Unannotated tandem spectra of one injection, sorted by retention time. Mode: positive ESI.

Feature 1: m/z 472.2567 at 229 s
472.2552 [1000], 469.7452 [44], 469.2510 [51], 455.3269 [20], 263.1250 [24], 233.0773 [27], 174.0896 [21], 133.0811 [34], 89.0578 [26]

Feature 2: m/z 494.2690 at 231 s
494.2685 [1000], 492.2624 [9], 491.7627 [32], 491.2573 [46], 303.1930 [7], 285.1831 [16], 257.1878 [16], 239.1774 [8], 133.0831 [10], 89.0587 [9]

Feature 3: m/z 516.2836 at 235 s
516.2826 [1000], 513.2653 [39], 277.1024 [20], 211.1672 [80], 193.1563 [58], 175.1454 [41], 135.1136 [82], 127.0359 [24], 119.0838 [19], 109.0987 [40]

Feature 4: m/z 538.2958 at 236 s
538.2955 [1000], 536.2897 [5], 535.7883 [10], 535.2906 [23], 477.2497 [6], 177.1090 [7], 133.0826 [7]

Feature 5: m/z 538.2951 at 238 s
538.2961 [1000], 536.2846 [23], 535.8062 [23], 535.2840 [21], 477.2414 [14], 386.0327 [15], 331.2221 [17], 249.1476 [16], 181.0530 [13], 105.0301 [15]

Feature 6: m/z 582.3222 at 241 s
582.3216 [1000], 579.3107 [11], 177.1117 [8], 133.0831 [10], 89.0571 [7]

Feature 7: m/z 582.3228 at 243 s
582.3219 [1000], 580.3135 [74], 579.3136 [45], 558.0115 [27], 296.9953 [33], 177.1109 [57], 133.0832 [103], 102.0618 [31], 89.0563 [103]

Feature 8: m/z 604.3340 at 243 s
604.3356 [1000], 601.8312 [10], 601.3235 [17], 177.1084 [6], 133.0834 [11]

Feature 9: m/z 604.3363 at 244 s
604.3372 [1000], 602.3185 [31], 601.8134 [19], 365.1360 [22], 295.1450 [18], 177.1093 [34], 133.0829 [69], 89.0578 [55]

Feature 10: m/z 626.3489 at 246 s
626.3481 [814], 624.0346 [268], 623.0319 [1000], 622.0321 [38], 559.0231 [36], 541.0087 [112], 528.3302 [50]

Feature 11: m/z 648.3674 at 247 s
648.3688 [1000], 646.3710 [17], 645.3555 [14], 528.3412 [9], 403.1974 [8], 337.1045 [33], 233.0776 [12], 144.0753 [15], 133.0845 [20], 120.0818 [8]

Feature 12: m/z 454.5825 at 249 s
452.9022 [1000], 452.2393 [552], 438.2886 [360], 435.2773 [598], 277.1100 [381], 251.0811 [573], 240.1095 [322], 233.0691 [707], 230.0522 [393], 177.1159 [456]

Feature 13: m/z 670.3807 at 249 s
670.3814 [1000], 668.3784 [13], 667.8755 [21], 667.3736 [34], 622.0266 [17], 177.1172 [13]

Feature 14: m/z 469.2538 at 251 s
469.2579 [1000], 467.2458 [365], 373.1225 [68], 261.1089 [71], 133.0841 [120], 107.0819 [81], 89.0573 [71]

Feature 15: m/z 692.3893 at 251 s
692.3875 [1000], 689.8811 [15], 689.3757 [27], 135.0003 [16]

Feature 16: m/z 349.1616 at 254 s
349.1603 [1000], 347.1794 [36], 333.2032 [86], 211.0641 [65]

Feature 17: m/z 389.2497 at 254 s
389.2492 [1000], 387.2331 [90], 235.0879 [75], 218.0846 [77], 217.0772 [393]

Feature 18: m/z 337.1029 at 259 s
337.1036 [136], 335.1810 [1000]

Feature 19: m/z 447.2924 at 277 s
447.2898 [1000], 445.2136 [57], 335.1841 [62], 333.1702 [31], 311.0923 [31], 295.0876 [57], 261.1081 [158], 197.0060 [63], 178.9982 [169], 160.9891 [275]

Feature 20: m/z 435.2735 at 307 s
435.2705 [1000], 433.2523 [189], 160.9893 [46]

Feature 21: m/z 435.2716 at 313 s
435.2683 [1000], 433.2521 [227], 433.2147 [60], 317.1678 [55]

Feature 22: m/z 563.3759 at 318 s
563.3764 [1000], 561.3401 [44], 503.2935 [9], 373.1899 [8], 337.1026 [10], 261.1059 [10], 171.0984 [13]

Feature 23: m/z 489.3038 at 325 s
489.3039 [1000], 488.3203 [55]

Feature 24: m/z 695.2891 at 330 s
695.2903 [1000], 693.4357 [65], 636.2736 [121], 635.2625 [369], 575.2479 [172], 515.2282 [86], 455.2054 [66], 253.1556 [144], 169.0979 [71]

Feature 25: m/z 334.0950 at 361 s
267.0510 [41], 249.0405 [58], 215.0207 [45], 197.0099 [144], 178.9992 [264], 160.9887 [456], 150.0611 [104], 149.0573 [1000], 106.0346 [68], 105.0313 [710]

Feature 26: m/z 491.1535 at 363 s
476.1094 [193], 475.1060 [622], 371.0793 [270], 334.0943 [972], 267.0525 [108], 249.0413 [132], 178.9998 [142], 160.9888 [237], 149.0574 [1000], 105.0313 [700]

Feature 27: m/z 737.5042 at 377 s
737.5030 [1000], 734.3142 [34], 436.9739 [23]

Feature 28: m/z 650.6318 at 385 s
650.6272 [444], 617.8674 [55], 338.1074 [148], 337.1021 [1000]

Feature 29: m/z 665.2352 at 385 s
663.4311 [1000], 663.2983 [45], 661.8864 [54], 628.8624 [46], 351.1201 [125], 337.1052 [130]

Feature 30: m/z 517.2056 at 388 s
459.2485 [45], 193.0840 [64], 150.0605 [176], 149.0577 [1000], 105.0298 [160]

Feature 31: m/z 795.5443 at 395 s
795.5432 [1000], 793.9732 [15], 793.4594 [21], 366.1380 [15], 365.1312 [47], 104.1036 [22]

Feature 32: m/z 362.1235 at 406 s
243.0951 [114], 215.0203 [32], 197.0087 [104], 178.9981 [231], 164.0760 [46], 163.0720 [468], 160.9875 [308], 106.0335 [68], 105.0305 [1000]

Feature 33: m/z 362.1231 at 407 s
243.0949 [142], 215.0186 [43], 197.0078 [101], 178.9982 [215], 164.0753 [50], 163.0717 [478], 160.9876 [316], 106.0337 [89], 105.0303 [1000]

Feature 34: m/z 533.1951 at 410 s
521.1426 [151], 504.1361 [321], 503.1329 [1000], 399.1070 [312], 381.0963 [369], 362.1231 [462], 301.1048 [228], 163.0714 [894], 160.9875 [159], 105.0303 [810]

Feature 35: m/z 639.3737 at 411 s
639.3717 [1000], 637.7007 [57], 637.3653 [54], 595.6807 [15], 451.2283 [15], 365.1341 [15], 247.2000 [15], 177.1077 [16], 133.0823 [33], 89.0571 [24]

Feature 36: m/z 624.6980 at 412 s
624.6952 [576], 623.0276 [195], 622.6886 [38], 622.0254 [1000], 558.0121 [37], 540.0023 [114], 477.9863 [43]

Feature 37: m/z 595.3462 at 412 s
595.3445 [1000], 593.6732 [70], 593.3406 [78], 451.2273 [24], 407.2022 [15], 247.2026 [15], 177.1086 [22], 133.0830 [35], 121.0616 [21], 89.0576 [30]

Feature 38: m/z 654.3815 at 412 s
654.3817 [1000], 652.7128 [33], 652.3715 [29], 652.0370 [48], 651.4536 [29], 617.3618 [27], 615.3414 [29], 610.6877 [32], 610.3537 [107], 610.0199 [120]

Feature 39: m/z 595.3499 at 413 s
595.3477 [1000], 593.6765 [88], 593.3432 [63], 551.3185 [23], 451.2300 [15], 407.2029 [11], 177.1096 [13], 133.0842 [31], 121.0620 [11], 89.0576 [16]

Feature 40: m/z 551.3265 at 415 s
551.3256 [1000], 549.6530 [129], 549.3203 [149], 451.2321 [25], 247.2045 [18], 233.0690 [22], 133.0851 [28], 124.0794 [21], 121.0626 [25], 89.0577 [24]

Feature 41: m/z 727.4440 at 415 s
727.4412 [1000], 724.9351 [10], 724.4335 [12], 291.2319 [14], 247.2051 [14], 177.1108 [14], 133.0845 [30], 124.0795 [6], 121.0638 [11], 89.0586 [14]

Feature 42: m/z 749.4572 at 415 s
749.4550 [1000], 746.9485 [12], 746.4446 [11], 291.2320 [10], 247.2060 [12], 177.1108 [14], 165.0900 [6], 133.0843 [22], 121.0636 [6], 89.0584 [12]

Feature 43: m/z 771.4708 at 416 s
771.4682 [1000], 768.9648 [12], 768.4566 [13], 705.9249 [8], 705.4319 [11], 291.2318 [9], 247.2054 [7], 177.1106 [13], 133.0846 [21], 89.0581 [12]

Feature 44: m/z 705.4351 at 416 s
705.4329 [1000], 702.9271 [10], 702.4237 [14], 291.2352 [9], 247.2082 [11], 177.1120 [12], 133.0856 [22], 121.0645 [7], 89.0591 [11]

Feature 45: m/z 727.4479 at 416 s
727.4465 [1000], 725.4430 [6], 724.9427 [8], 724.4365 [10], 291.2354 [6], 247.2079 [9], 177.1123 [9], 133.0853 [17], 89.0584 [10]

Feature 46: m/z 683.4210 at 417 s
683.4191 [1000], 680.9117 [11], 680.4111 [13], 640.3641 [6], 291.2334 [8], 247.2063 [11], 177.1116 [9], 133.0855 [22], 121.0645 [9], 89.0590 [11]

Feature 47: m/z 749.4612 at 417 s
749.4598 [1000], 746.9576 [14], 746.4500 [14], 705.4403 [8], 683.9200 [13], 683.4161 [20], 291.2351 [9], 177.1122 [12], 133.0855 [21], 89.0588 [15]

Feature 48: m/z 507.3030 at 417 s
507.3046 [1000], 505.2937 [319], 504.8000 [37], 451.2354 [45], 233.0713 [80], 177.1142 [36], 131.0500 [36], 121.0649 [58], 102.0655 [45], 89.0583 [67]

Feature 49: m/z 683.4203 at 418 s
683.4195 [1000], 681.4136 [6], 680.9106 [13], 680.4096 [16], 291.2338 [7], 247.2082 [8], 177.1126 [6], 133.0857 [13], 121.0645 [6], 89.0589 [10]

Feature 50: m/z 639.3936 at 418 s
639.3920 [1000], 637.3864 [7], 636.8854 [13], 636.3845 [15], 596.3351 [6], 247.2066 [8], 177.1122 [7], 133.0854 [14], 121.0646 [7], 89.0586 [9]

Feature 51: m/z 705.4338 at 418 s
705.4326 [1000], 703.4260 [8], 702.9267 [8], 702.4244 [13], 639.8933 [13], 639.3923 [12], 247.2072 [9], 133.0848 [17], 121.0646 [7], 89.0591 [12]

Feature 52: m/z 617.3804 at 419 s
617.3782 [1000], 615.3701 [7], 614.8696 [13], 614.3704 [20], 574.3246 [7], 540.0118 [16], 247.2073 [9], 133.0855 [14], 121.0648 [8], 89.0586 [8]

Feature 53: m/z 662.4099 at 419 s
662.4087 [1000], 658.8997 [19], 595.3621 [17], 247.2060 [21], 177.1120 [22], 133.0858 [49], 121.0650 [20], 89.0584 [25]

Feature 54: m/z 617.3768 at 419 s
617.3760 [1000], 615.3685 [7], 614.8680 [10], 614.3676 [19], 558.0265 [8], 540.0129 [25], 477.9935 [9], 247.2062 [7], 133.0849 [11], 89.0589 [8]

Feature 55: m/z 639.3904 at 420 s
639.3893 [1000], 637.3868 [7], 636.8803 [11], 636.3828 [12], 573.3475 [6], 247.2052 [6], 177.1121 [6], 133.0852 [12], 121.0640 [6], 89.0586 [9]

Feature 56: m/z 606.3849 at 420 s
581.3345 [174], 574.3518 [189], 573.8517 [512], 573.3491 [1000], 451.2316 [179], 407.2074 [179], 247.2064 [104], 177.1109 [122], 133.0860 [163], 89.0580 [165]

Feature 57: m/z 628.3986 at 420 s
625.3670 [247], 624.8673 [243], 603.8452 [95], 603.3453 [226], 596.3659 [204], 595.8635 [695], 595.3647 [1000], 451.2318 [160], 407.2072 [117], 133.0850 [203]

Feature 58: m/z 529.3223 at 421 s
529.3215 [1000], 527.3163 [11], 526.8120 [25], 526.3127 [24], 287.1504 [6], 247.2060 [8], 243.1224 [5], 133.0860 [12], 121.0634 [20], 89.0589 [13]

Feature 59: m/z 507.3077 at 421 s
507.3078 [1000], 505.3011 [26], 504.8020 [28], 504.2985 [31], 271.1512 [9], 247.2068 [10], 133.0850 [21], 121.0631 [28], 93.0695 [10], 89.0589 [15]

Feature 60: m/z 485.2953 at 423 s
485.2940 [1000], 482.7878 [31], 482.2841 [45], 341.3134 [14], 247.2064 [11], 215.0908 [13], 199.0924 [14], 133.0844 [18], 121.0650 [20], 89.0578 [14]

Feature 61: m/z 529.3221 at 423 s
529.3214 [1000], 527.3220 [20], 526.9833 [20], 526.8138 [16], 526.6458 [49], 526.3207 [20], 177.1113 [11], 133.0861 [13], 121.0634 [21], 89.0588 [19]

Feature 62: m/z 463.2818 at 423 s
463.2800 [1000], 461.2756 [40], 460.7766 [47], 460.2713 [95], 397.1730 [34], 375.1997 [28], 331.1728 [22], 287.1449 [24], 199.0938 [25], 121.0636 [28]

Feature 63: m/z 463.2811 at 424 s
463.2827 [1000], 460.7749 [75], 451.2074 [118], 433.1971 [276], 416.1884 [94], 415.1877 [238], 397.1746 [280], 385.1774 [72], 380.1657 [87], 379.1624 [205]

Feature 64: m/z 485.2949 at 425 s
485.2937 [1000], 483.2871 [38], 482.2917 [47], 385.1793 [49], 363.1906 [29], 277.0934 [35], 199.0939 [28], 177.1073 [26], 121.0645 [40], 93.0686 [26]

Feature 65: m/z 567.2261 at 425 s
567.2271 [1000], 565.3481 [65], 564.8692 [56], 564.3666 [173], 563.8648 [269], 445.1866 [168], 348.1151 [88], 347.1126 [284], 234.0824 [32], 233.0757 [64]

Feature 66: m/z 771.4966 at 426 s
771.4965 [1000], 769.4805 [6], 735.4475 [8], 734.9548 [21], 734.4547 [18], 385.1812 [6]

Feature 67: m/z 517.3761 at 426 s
517.3760 [1000], 515.3813 [6], 515.3218 [7], 514.3077 [8], 433.1963 [7], 407.2093 [9], 385.1812 [21], 363.1848 [7], 133.0880 [6], 121.0644 [6]

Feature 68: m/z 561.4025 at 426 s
561.4028 [1000], 559.3376 [9], 558.8303 [10], 558.3244 [8], 529.3167 [23], 407.2045 [8], 386.1876 [9], 385.1757 [17], 133.0831 [17], 89.0588 [14]

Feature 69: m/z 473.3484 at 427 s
473.3491 [1000], 471.3094 [5], 454.1780 [7], 427.3263 [15], 393.1356 [7], 381.3214 [5], 133.0840 [11], 121.0644 [7]

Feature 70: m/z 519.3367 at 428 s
519.3365 [979], 517.3760 [1000]

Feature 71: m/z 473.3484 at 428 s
473.3488 [1000], 471.7741 [7], 471.2224 [8], 427.3264 [12], 395.1501 [8], 133.0864 [10], 89.0600 [13]

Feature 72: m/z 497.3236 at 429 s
497.3238 [1000], 495.3223 [17], 494.8163 [38], 494.3147 [16], 433.2000 [16], 415.1864 [28], 397.1732 [26], 379.1643 [29], 133.0842 [10], 89.0581 [14]

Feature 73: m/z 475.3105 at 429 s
475.3090 [1000], 473.3501 [718], 472.8030 [29], 472.3025 [35]

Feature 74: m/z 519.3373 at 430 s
519.3366 [1000], 517.3749 [319], 517.3169 [16], 516.8307 [16], 516.3289 [28], 385.1803 [13], 133.0855 [12], 89.0581 [14]

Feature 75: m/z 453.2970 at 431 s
453.2960 [1000], 451.2973 [16], 450.7900 [69], 450.2877 [70], 371.2102 [11], 341.2073 [11], 335.1932 [13], 189.0422 [10], 133.0837 [30], 89.0583 [9]

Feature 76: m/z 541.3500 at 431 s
541.3498 [1000], 539.3438 [7], 538.8446 [15], 538.3399 [12], 133.0848 [9], 89.0585 [10], 73.0275 [5]

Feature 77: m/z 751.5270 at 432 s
751.5265 [1000], 749.5134 [15]

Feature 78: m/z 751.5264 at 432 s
751.5269 [1000], 749.5123 [9]

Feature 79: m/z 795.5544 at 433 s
795.5540 [1000]

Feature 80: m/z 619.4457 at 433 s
619.4455 [1000], 617.4296 [28], 558.0231 [52], 540.0117 [157], 477.9948 [67], 475.9969 [36], 455.9934 [35], 415.9763 [20], 413.9818 [21], 393.9725 [31]

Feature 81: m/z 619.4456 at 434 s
619.4460 [1000], 617.4285 [13], 558.0206 [32], 540.0117 [89], 477.9923 [39], 475.9995 [18], 455.9928 [15], 415.9751 [16], 413.9783 [12], 393.9738 [15]

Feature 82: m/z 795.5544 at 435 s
795.5543 [1000]

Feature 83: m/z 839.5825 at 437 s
839.5812 [1000], 837.5630 [12]

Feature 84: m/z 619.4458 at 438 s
619.4459 [1000], 558.0226 [18], 540.0109 [60], 477.9922 [21], 475.9986 [11], 455.9917 [10], 415.9770 [11], 413.9837 [8], 393.9749 [11], 331.9564 [5]

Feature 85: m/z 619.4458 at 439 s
619.4459 [1000], 558.0223 [13], 540.0115 [42], 477.9944 [15], 475.9980 [9], 455.9884 [8], 413.9802 [7], 393.9738 [8], 331.9552 [6]

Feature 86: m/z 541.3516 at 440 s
541.3492 [1000], 538.8389 [13], 538.3420 [25], 487.3616 [25], 483.2887 [13], 133.0835 [16], 89.0564 [20]

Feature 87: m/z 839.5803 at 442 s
839.5808 [1000], 837.5677 [12]

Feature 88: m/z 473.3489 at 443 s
473.3484 [1000], 471.3293 [78], 89.0565 [45]

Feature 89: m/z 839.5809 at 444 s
839.5808 [1000], 837.5638 [8]

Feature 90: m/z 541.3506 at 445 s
541.3492 [1000], 539.3556 [11], 538.3452 [32], 340.3227 [35], 283.2650 [12], 230.1489 [13]

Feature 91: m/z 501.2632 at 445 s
501.2613 [1000], 498.3269 [85], 446.2018 [63], 445.1983 [267], 427.1892 [125], 399.1917 [90], 371.1264 [101], 345.1460 [54], 343.1302 [59], 215.0442 [228]

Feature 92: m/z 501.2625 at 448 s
501.2625 [1000], 498.3265 [427], 445.2022 [510], 443.3465 [449], 427.1881 [242], 401.2050 [244], 399.1926 [472], 371.1255 [303], 326.2003 [391], 325.1979 [373]

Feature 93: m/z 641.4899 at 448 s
575.4228 [75], 341.1753 [128], 338.1118 [136], 337.1056 [697], 326.2035 [187], 325.1996 [1000], 183.2137 [57], 177.1124 [80], 133.0846 [206], 89.0588 [137]

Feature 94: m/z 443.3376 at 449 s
443.3376 [1000], 389.1723 [431], 371.1620 [81], 343.1666 [94], 333.1094 [188], 315.0980 [349], 287.1028 [76], 259.0352 [274], 179.0671 [317], 159.0172 [72]

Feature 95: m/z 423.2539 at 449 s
237.0524 [46], 198.9993 [41], 181.9926 [46], 180.9889 [1000], 162.9783 [368], 152.9937 [163], 134.9832 [229]

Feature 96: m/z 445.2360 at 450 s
445.2353 [813], 443.3374 [1000], 390.1751 [76], 389.1720 [388], 343.1672 [92], 333.1087 [182], 315.0979 [320], 287.1028 [86], 259.0345 [286], 179.0673 [329]

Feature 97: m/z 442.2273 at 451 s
389.1727 [1000], 371.1629 [228], 343.1670 [256], 333.1099 [436], 315.0977 [896], 287.1042 [223], 277.0457 [131], 259.0345 [738], 179.0674 [847], 159.0175 [213]

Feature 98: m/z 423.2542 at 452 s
237.0530 [31], 199.0009 [48], 181.9910 [72], 180.9892 [1000], 162.9784 [370], 152.9944 [219], 134.9833 [260], 133.0841 [36], 89.0581 [47]

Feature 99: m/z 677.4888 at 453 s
677.4860 [1000], 675.4305 [10], 365.1427 [14], 184.0723 [47]

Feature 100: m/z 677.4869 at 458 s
677.4869 [1000], 675.3827 [21], 365.1327 [14], 337.1087 [13], 184.0729 [82]

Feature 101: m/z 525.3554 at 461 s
525.3531 [1000], 522.6035 [19], 522.3468 [21]

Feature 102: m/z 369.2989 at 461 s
369.3008 [1000], 324.3262 [123]

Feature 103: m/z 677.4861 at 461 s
677.4872 [1000], 675.4397 [34], 636.9066 [19], 337.1053 [35], 200.9556 [19]

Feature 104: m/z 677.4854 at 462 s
677.4883 [1000], 675.4565 [24], 675.4020 [22], 365.1411 [26], 184.0721 [26]

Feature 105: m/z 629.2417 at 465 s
629.2421 [1000], 627.3621 [49], 626.3493 [79], 508.2213 [49], 507.2028 [158], 410.1297 [40], 409.1275 [225], 261.1081 [252], 177.1102 [50]

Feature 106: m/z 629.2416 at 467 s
629.2404 [1000], 626.0200 [55], 507.2018 [229], 410.1284 [83], 409.1265 [276], 287.0909 [69], 261.1114 [199]

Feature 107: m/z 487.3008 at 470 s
432.2346 [40], 431.2332 [75], 376.1765 [292], 375.1725 [1000], 320.1138 [83], 319.1084 [705], 264.0460 [56], 263.0469 [461]

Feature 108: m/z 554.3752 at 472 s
554.3743 [1000], 551.8697 [20], 551.6302 [35]

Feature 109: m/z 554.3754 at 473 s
554.3743 [1000], 551.6319 [29]

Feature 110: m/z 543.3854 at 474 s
541.3820 [479], 505.3413 [351], 117.0907 [1000]

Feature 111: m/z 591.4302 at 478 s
589.4312 [245], 429.3747 [56], 413.3713 [41], 412.3666 [345], 411.3640 [1000]

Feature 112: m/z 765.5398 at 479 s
765.5397 [1000], 763.4464 [29]

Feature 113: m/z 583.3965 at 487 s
583.8964 [634], 583.3942 [1000]

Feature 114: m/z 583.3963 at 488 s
583.3955 [1000], 580.3835 [14]

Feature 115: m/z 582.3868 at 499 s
582.3869 [1000], 262.9921 [60], 184.8881 [51], 80.8269 [51]

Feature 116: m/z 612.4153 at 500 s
612.4149 [1000], 610.3422 [55], 609.3370 [103]

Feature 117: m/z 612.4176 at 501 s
612.4167 [1000], 610.3415 [40], 609.8450 [17], 609.3455 [73], 283.2651 [41]

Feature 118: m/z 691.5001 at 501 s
691.5029 [1000], 689.4578 [44]

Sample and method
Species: Homo sapiens
MS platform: maXis
This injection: clinical group: pregnant; treatment: after probiotic supplement; method: C18 RP-UHPLC, positive, Bruker maXis Impact; material: vaginal swab
Data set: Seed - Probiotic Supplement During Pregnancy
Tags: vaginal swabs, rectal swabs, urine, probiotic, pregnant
